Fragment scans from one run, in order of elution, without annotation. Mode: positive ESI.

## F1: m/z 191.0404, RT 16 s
[191.0405,100] | [173.0300,21] | [62.9823,4] | [80.9483,2] | [84.0810,1]

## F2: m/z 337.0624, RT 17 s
[337.0623,100] | [204.0246,26] | [279.0568,16] | [132.0033,15] | [203.0769,12]
[175.0457,7] | [247.0669,6] | [138.0527,6] | [217.0564,5] | [233.0515,5]
[146.0191,5] | [178.0089,5] | [221.0877,5] | [62.9822,3] | [164.0297,3]
[80.9482,3] | [160.0349,3] | [261.0465,3] | [221.0526,2] | [235.0674,2]
[72.0812,2] | [189.0614,1]

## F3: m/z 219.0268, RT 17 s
[82.9452,100] | [90.9768,26] | [159.0508,14] | [177.0610,6] | [98.9755,5]
[116.9862,4] | [62.9821,3]

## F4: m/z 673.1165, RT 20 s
[337.0626,100] | [315.0802,58] | [381.0255,43] | [204.0245,8] | [199.9910,5]
[673.1140,5] | [359.0426,4] | [489.9743,4] | [492.2901,4] | [79.0038,3]
[53.9844,3]

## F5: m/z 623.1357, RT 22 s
[331.0454,100] | [287.0555,42] | [243.0655,19] | [305.0662,15] | [225.0551,13]
[269.0457,8] | [261.0768,4] | [199.0749,4] | [349.0570,4]

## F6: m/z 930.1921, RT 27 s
[293.0979,100] | [160.0606,72] | [132.0659,15] | [155.8765,8] | [453.4770,8]
[158.9895,7]

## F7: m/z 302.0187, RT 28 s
[112.0997,100] | [217.0278,22] | [70.0655,22] | [302.0198,14] | [130.9669,9]
[157.0064,9] | [186.0448,9] | [229.9991,9] | [90.9480,8] | [172.0287,8]
[156.0906,8] | [72.9374,7] | [132.9462,7] | [176.0252,6] | [202.0029,6]

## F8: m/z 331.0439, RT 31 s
[287.0555,100] | [243.0658,85] | [225.0552,66] | [331.0463,65] | [305.0660,44]
[269.0452,37] | [56.9654,34] | [199.0755,27] | [261.0756,17] | [181.0649,12]
[125.1076,12] | [164.0235,12] | [217.0861,12] | [201.0551,11] | [142.0178,9]
[128.0019,9] | [172.0288,8] | [200.0229,8] | [251.0329,8] | [156.0334,6]
[197.0604,6] | [144.0334,5]

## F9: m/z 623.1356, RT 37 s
[331.0456,100] | [287.0559,37] | [243.0664,22] | [305.0659,19] | [225.0565,17]
[269.0455,9] | [261.0757,5] | [349.0581,4] | [147.0378,4] | [571.1973,4]
[199.0755,4] | [385.0148,3] | [409.1582,3] | [255.1339,3]

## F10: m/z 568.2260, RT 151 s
[452.2467,100] | [470.2585,55] | [550.2123,25] | [229.9638,10] | [408.2614,10]
[229.9272,9] | [214.8890,8] | [277.0424,8] | [50.9172,5]

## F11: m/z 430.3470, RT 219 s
[359.2890,100] | [377.2997,38] | [358.2845,29] | [245.1547,6] | [91.8862,5]
[341.2768,5] | [107.9079,5]

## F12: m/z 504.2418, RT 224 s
[468.2209,100] | [486.2298,49] | [504.2416,39] | [466.2047,29] | [422.2166,15]
[424.2328,14] | [313.0919,11] | [420.1981,9] | [83.0372,6] | [50.9877,4]

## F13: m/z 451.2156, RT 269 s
[451.2158,100] | [299.1171,97] | [56.9654,78] | [281.1062,77] | [237.1166,57]
[233.0854,43] | [251.0961,34] | [219.1053,21] | [235.1007,20] | [255.1278,10]
[115.0069,9] | [72.9600,8] | [217.0907,8] | [133.0178,8] | [231.0708,7]
[221.0853,6] | [249.0797,4] | [213.0438,4] | [247.0652,3] | [211.9327,3]
[303.9529,3]

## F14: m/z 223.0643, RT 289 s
[84.9600,100] | [223.0644,58] | [84.7639,23] | [104.5717,20] | [149.5503,20]
[86.6068,20] | [89.7158,17] | [99.3301,17] | [71.1372,15]

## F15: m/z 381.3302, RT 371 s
[381.3303,100] | [145.0430,12] | [129.0481,12] | [363.3183,7] | [365.3001,5]
[79.0215,3] | [134.8788,3] | [83.0565,3] | [158.1649,3]

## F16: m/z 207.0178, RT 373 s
[115.9642,100] | [133.9749,34] | [184.0021,13] | [124.0871,10] | [165.9913,5]
[116.9722,5] | [189.1646,5] | [156.9912,5] | [165.1136,3]

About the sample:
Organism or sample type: Homo sapiens
Mass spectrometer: Q Exactive
Study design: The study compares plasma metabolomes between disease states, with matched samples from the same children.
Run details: material: blood plasma; method: C18 reverse phase, positive mode, Q Exactive; extract: methanol-water 4:1; clinical group: Kawasaki disease, acute illness
Study: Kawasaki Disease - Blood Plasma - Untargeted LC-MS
